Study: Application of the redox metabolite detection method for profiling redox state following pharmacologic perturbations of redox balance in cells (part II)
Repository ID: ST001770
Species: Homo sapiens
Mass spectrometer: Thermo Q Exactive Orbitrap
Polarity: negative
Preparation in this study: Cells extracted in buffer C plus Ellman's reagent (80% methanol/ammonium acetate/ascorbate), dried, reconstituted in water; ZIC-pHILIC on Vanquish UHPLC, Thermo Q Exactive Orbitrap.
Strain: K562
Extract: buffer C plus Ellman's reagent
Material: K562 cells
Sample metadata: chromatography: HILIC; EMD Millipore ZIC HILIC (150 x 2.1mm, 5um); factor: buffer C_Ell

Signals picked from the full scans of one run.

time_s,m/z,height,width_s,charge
437,286.556,5.8e4,15,-
437,157.051,5.7e4,59,-
437,336.328,5.7e4,56,-
439,376.066,2.9e5,21,-
439,174.013,1.9e5,54,-
439,427.087,1.1e5,17,-
439,144.002,1.0e5,32,-
439,338.027,8.1e4,19,-
439,187.109,7.6e4,17,-
440,265.057,1.0e5,15,-
441,275.041,2.7e5,15,1
441,286.054,2.2e5,15,-
441,300.026,1.0e5,15,-
441,574.121,9.5e4,16,-
441,352.078,8.2e4,11,1
441,218.023,8.1e4,22,-
441,180.058,8.0e4,13,-
441,421.080,7.0e4,14,-
441,243.051,5.8e4,16,-
441,245.054,5.5e4,10,-
442,371.111,9.5e4,13,-
443,354.084,9.7e5,12,1
443,372.095,7.8e5,12,1
443,168.078,5.1e5,15,1
443,246.062,5.1e5,16,1
443,171.030,4.3e5,19,1
443,394.077,2.2e5,14,-
443,350.078,2.1e5,10,-
443,311.116,1.9e5,9,1
443,185.969,1.8e5,17,-
443,180.059,1.5e5,11,-
443,215.020,1.1e5,17,-
443,608.162,1.1e5,11,1
443,95.980,8.8e4,117,-
443,342.095,8.5e4,12,-
443,216.088,8.3e4,15,-
443,574.003,7.8e4,12,1
443,302.065,7.4e4,14,-
443,189.091,7.3e4,11,-
443,344.987,7.1e4,11,-
443,217.036,6.6e4,17,-
443,333.064,5.8e4,6,-
443,575.113,5.6e4,13,-
443,310.094,5.4e4,8,-
445,573.117,3.4e5,15,-
445,229.959,2.9e5,15,1
445,370.946,1.6e5,15,1
446,99.009,8.4e5,41,-
446,351.075,6.8e5,11,-
446,112.988,5.4e5,24,-
446,405.105,5.4e5,16,1
446,391.155,4.1e5,13,1
446,186.087,3.5e5,17,-
446,586.180,3.4e5,10,1
446,204.088,3.1e5,15,-
446,163.040,2.9e5,13,-
446,399.098,2.0e5,11,1
446,332.076,1.8e5,17,1
446,332.136,1.7e5,11,1
446,360.105,1.5e5,9,-
446,181.064,1.4e5,13,-
446,421.117,1.3e5,10,-
446,350.090,1.2e5,10,-
446,355.053,1.1e5,28,-
446,789.240,9.8e4,11,-
446,320.076,9.8e4,14,1
446,292.083,9.8e4,9,-
446,119.050,8.5e4,17,-
446,124.988,7.8e4,28,-
446,361.141,6.7e4,9,-
446,138.968,6.1e4,13,-
446,389.143,5.9e4,11,-
446,277.057,5.9e4,9,-
446,580.163,5.7e4,10,-
446,371.135,5.5e4,12,-
447,265.074,6.3e5,8,1
447,594.212,7.1e4,15,1
447,595.118,6.9e4,14,-
448,264.078,1.9e5,6,-
448,158.003,1.3e5,13,-
448,236.024,9.9e4,16,-
448,174.041,9.8e4,15,-
448,189.077,9.6e4,15,-
448,212.076,8.7e4,19,-
448,293.052,8.5e4,14,-
448,300.040,8.0e4,20,-
448,196.062,7.5e4,15,-
448,597.133,6.4e4,15,1
448,309.101,6.1e4,12,-
448,144.111,6.1e4,104,-
448,178.992,5.5e4,17,-
450,219.032,3.7e5,15,-
450,242.041,2.4e5,22,-
450,279.036,1.9e5,12,-
450,392.061,1.2e5,15,-
450,305.033,1.0e5,13,-
450,393.093,9.3e4,16,-
450,253.002,6.3e4,10,-
450,196.029,5.8e4,19,-
451,374.997,1.2e5,13,-
452,149.046,9.9e5,15,1
452,212.024,1.3e5,13,-
452,218.036,9.9e4,11,-
452,308.013,8.2e4,15,-
452,356.037,7.2e4,12,-
454,91.022,9.0e5,35,-
454,297.047,6.7e5,14,1
454,341.073,2.2e5,12,1
454,323.063,1.3e5,27,1
454,118.015,6.5e4,56,-
456,166.055,8.8e5,15,-
456,135.045,7.8e4,43,-
456,366.988,6.0e4,17,-
459,341.173,8.1e4,12,-
459,155.108,5.8e4,80,-
459,188.940,5.7e4,15,-
459,110.991,5.5e4,24,-
461,101.024,7.8e5,48,-
461,283.069,1.1e5,16,-
463,222.099,2.9e5,12,1
463,112.052,1.3e5,108,-
463,233.031,1.2e5,21,-
463,293.069,1.2e5,12,1
465,91.022,8.3e5,9,-
465,259.005,3.2e5,12,1
465,351.142,6.7e4,12,-
467,383.048,7.5e5,85,-
467,159.066,8.3e4,15,-
467,342.045,6.7e4,20,-
467,185.082,6.2e4,37,-
467,158.987,6.0e4,15,-
467,212.018,5.6e4,28,-
467,227.079,5.5e4,9,-
467,265.148,5.5e4,17,-
467,198.986,5.4e4,50,-
468,228.000,5.9e4,23,-
468,354.068,5.5e4,30,-
469,808.124,6.9e5,15,1
469,254.698,4.3e5,13,3
469,112.988,4.3e5,20,-
469,162.041,2.0e5,56,-
469,283.030,1.0e5,12,-
469,360.131,9.0e4,12,-
469,234.697,6.0e4,11,-
469,167.058,5.9e4,39,-
469,344.036,5.7e4,13,-
471,353.073,3.6e5,15,-
471,246.000,5.7e4,17,-
472,226.997,9.5e5,25,-
472,173.093,9.4e5,13,-
472,370.100,3.4e5,13,1
472,228.994,3.1e5,22,-
472,383.115,3.0e5,14,1
472,364.053,2.3e5,30,1
472,401.058,2.2e5,54,1
472,132.030,2.0e5,15,-
472,371.084,1.8e5,12,-
472,242.052,1.5e5,9,-
472,257.031,1.5e5,13,-
472,830.105,1.2e5,15,1
472,125.024,1.2e5,20,-
472,284.039,9.6e4,14,-
472,417.189,9.5e4,12,1
472,207.034,9.2e4,43,-
472,293.051,9.0e4,17,-
472,347.110,8.9e4,9,1
472,378.074,8.3e4,20,-
472,277.033,7.5e4,13,-
472,176.028,7.3e4,72,-
472,397.080,6.9e4,13,-
472,86.033,6.7e4,15,-
472,326.014,6.2e4,21,-
472,197.996,5.5e4,11,-
473,353.157,1.1e5,10,-
473,324.058,5.7e4,16,-
474,366.110,7.5e5,14,-
474,215.033,5.3e5,13,-
474,161.046,5.1e5,17,-
474,143.035,4.1e5,17,-
474,382.064,3.6e5,15,1
474,379.070,3.6e5,21,1
474,131.035,2.2e5,20,-
474,217.030,1.8e5,11,-
474,151.997,1.5e5,24,-
474,384.051,1.2e5,73,-
474,394.081,1.1e5,14,1
474,460.901,1.0e5,37,-
474,72.993,9.5e4,43,-
474,196.075,8.5e4,13,-
474,253.093,8.5e4,13,-
474,404.558,8.0e4,14,-
474,308.099,7.9e4,12,-
474,243.062,7.1e4,16,-
474,196.029,7.0e4,17,-
474,263.041,6.6e4,15,-
474,359.120,6.0e4,10,-
474,392.082,5.5e4,11,-
474,102.028,5.5e4,26,-
475,303.036,6.9e4,17,-
476,315.094,6.5e5,12,1
476,153.017,3.2e5,22,-
476,403.062,1.9e5,15,-
476,135.024,1.8e5,11,-
476,76.970,1.7e5,119,-
476,200.068,1.3e5,15,-
476,386.035,1.1e5,24,-
476,349.014,8.1e4,15,1
476,259.046,7.9e4,19,-
476,357.048,7.0e4,26,1
476,137.987,7.0e4,24,-
476,395.995,6.7e4,15,-
476,172.977,6.2e4,13,-
478,290.088,5.7e5,13,1
478,103.004,5.7e5,7,-
478,102.056,4.3e5,11,-
478,322.083,3.3e5,14,-
478,80.965,2.3e5,37,-
478,135.035,1.8e5,13,-
478,344.103,1.6e5,9,-
478,95.014,1.4e5,20,-
478,135.034,1.0e5,15,-
478,356.067,6.9e4,9,-
478,310.050,6.8e4,6,-
478,146.082,5.8e4,26,-
478,258.042,5.8e4,10,-
479,345.068,2.5e5,12,1
480,365.993,7.4e5,24,-
480,164.039,5.6e5,13,-
480,111.020,4.4e5,15,-
480,115.076,3.6e5,32,-
480,137.034,3.0e5,13,-
480,165.029,8.5e4,9,-
480,405.030,6.4e4,12,-
480,404.045,6.1e4,29,-
480,212.003,5.8e4,17,-
480,348.056,5.7e4,9,-
480,178.992,5.6e4,17,-
482,173.082,1.3e5,13,-
482,264.161,1.2e5,105,1
482,341.038,6.6e4,9,-
482,375.017,6.5e4,24,-
484,325.041,6.6e4,13,-
485,458.903,1.9e5,48,-
485,343.089,1.7e5,10,-
485,303.059,1.6e5,12,-
485,201.052,1.5e5,13,-
485,133.014,1.4e5,35,-
485,366.998,1.2e5,22,-
485,380.047,1.1e5,8,-
485,319.030,7.0e4,8,-
485,363.020,6.6e4,7,-
485,154.015,6.3e4,46,-
485,96.978,6.2e4,74,-
485,261.150,5.6e4,13,-
486,245.114,2.6e5,13,1
486,376.050,8.2e4,9,-
486,352.053,6.1e4,8,-
487,373.063,3.8e5,15,-
487,351.075,3.8e5,9,1
487,353.036,3.4e5,11,-
487,357.033,1.9e5,12,1
487,315.034,1.3e5,11,-
487,377.035,1.2e5,10,-
487,185.112,1.2e5,113,-
487,168.018,1.0e5,11,-
487,257.042,9.6e4,8,-
487,455.081,8.3e4,10,-
487,350.078,8.3e4,11,-
487,227.104,7.9e4,40,-
487,374.059,7.3e4,11,-
488,374.013,2.9e5,41,-
488,339.057,9.0e4,9,-
489,185.007,1.1e5,11,-
489,195.051,1.1e5,20,-
489,357.068,1.0e5,11,-
489,333.069,1.0e5,7,-
489,528.984,8.3e4,7,-
489,378.966,6.7e4,8,-
489,185.155,6.3e4,52,-
489,550.966,6.0e4,8,-
489,94.993,5.6e4,54,-
490,349.040,3.7e5,10,1
490,377.060,2.5e5,11,-
490,413.072,6.1e4,6,-
491,211.001,5.7e5,13,-
491,352.094,3.4e5,10,-
491,503.006,3.3e5,10,1
491,334.047,2.6e5,11,-
491,321.045,2.4e5,9,-
491,203.054,2.1e5,13,-
491,135.024,2.1e5,15,-
491,363.038,1.8e5,9,-
491,337.059,1.5e5,6,-
491,295.886,1.5e5,8,-
491,524.987,1.4e5,11,1
491,84.009,1.3e5,48,-
491,446.991,1.2e5,8,-
491,297.883,9.7e4,12,-
491,223.028,8.8e4,23,-
491,398.006,8.2e4,7,-
491,371.137,7.3e4,8,-
491,190.008,7.0e4,9,-
491,387.061,7.0e4,6,-
491,403.029,6.0e4,9,-
491,421.074,5.7e4,10,-
492,485.020,9.3e5,10,1
492,335.043,8.5e5,16,1
492,369.014,2.7e5,12,1
493,306.052,5.7e5,10,-
493,324.099,5.2e5,12,-
493,313.024,4.7e5,8,-
493,341.019,4.4e5,12,1
493,309.064,3.2e5,9,-
493,135.035,2.7e5,11,-
493,418.996,2.1e5,6,-
493,355.106,1.6e5,10,-
493,181.992,1.3e5,32,-
493,405.008,1.2e5,10,1
493,157.012,1.1e5,11,-
493,345.105,8.7e4,10,-
493,308.068,8.6e4,6,-
493,293.050,8.3e4,6,-
493,368.056,7.2e4,13,-
493,585.025,6.4e4,11,-
494,529.001,2.9e5,7,-
494,475.011,8.6e4,11,-
495,678.958,8.8e5,17,1
495,278.057,8.7e5,10,1
495,75.009,4.7e5,17,-
495,563.043,3.2e5,11,1
495,481.023,2.6e5,14,1
495,126.968,2.2e5,13,-
495,463.013,2.0e5,10,1
495,508.006,1.9e5,16,-
495,320.983,1.8e5,15,-
495,391.001,1.5e5,10,-
495,531.000,1.4e5,21,-
495,353.054,1.4e5,12,-
495,996.954,1.3e5,13,-
495,74.991,1.3e5,115,-
495,110.991,1.1e5,17,-
495,694.927,1.0e5,19,-
495,362.993,9.5e4,9,-
495,372.949,8.6e4,12,-
495,317.109,8.1e4,9,-
495,323.008,7.4e4,6,-
495,359.066,7.3e4,8,-
495,369.049,7.1e4,9,-
495,381.049,6.1e4,9,-
495,317.032,5.5e4,11,-
495,356.972,5.4e4,6,-
495,326.073,5.4e4,4,-
497,341.055,1.6e5,11,-
497,371.067,6.7e4,17,-
497,623.727,5.4e4,23,-
498,142.999,6.5e5,6,-
498,74.007,6.1e5,13,-
498,317.011,5.3e5,15,-
498,317.007,4.6e5,15,-
498,197.995,2.7e5,15,-
498,672.942,2.3e5,15,1
498,90.971,2.2e5,113,-
498,151.994,2.2e5,19,-
498,129.092,2.0e5,117,-
498,70.556,1.7e5,13,-
498,528.079,1.6e5,14,1
498,260.998,1.5e5,10,-
498,414.969,1.4e5,17,-
498,79.249,1.3e5,13,-
498,205.160,1.1e5,113,-
498,317.021,1.1e5,13,-
498,140.984,1.1e5,9,-
498,139.976,1.0e5,9,-
498,122.025,1.0e5,28,-
498,295.013,9.5e4,6,-
498,380.987,8.6e4,29,-
498,72.999,8.1e4,11,-
498,550.060,7.5e4,22,-
498,465.028,7.3e4,17,-
498,496.993,7.2e4,11,-
498,91.774,5.5e4,11,-
500,123.999,7.6e5,15,-
500,138.968,6.5e5,15,-
500,108.004,5.4e5,15,-
500,154.963,4.9e5,15,-
500,198.986,3.4e5,13,-
500,639.000,3.1e5,12,1
500,70.557,2.4e5,13,-
500,226.000,2.2e5,11,-
500,125.007,1.8e5,15,-
500,660.981,1.4e5,10,-
500,114.031,1.1e5,11,-
500,228.951,9.9e4,13,-
500,186.957,9.5e4,9,-
500,252.935,9.3e4,9,-
500,294.983,8.9e4,6,-
500,269.962,8.4e4,11,-
500,72.998,8.1e4,11,-
500,511.012,7.3e4,11,-
500,250.145,6.8e4,9,-
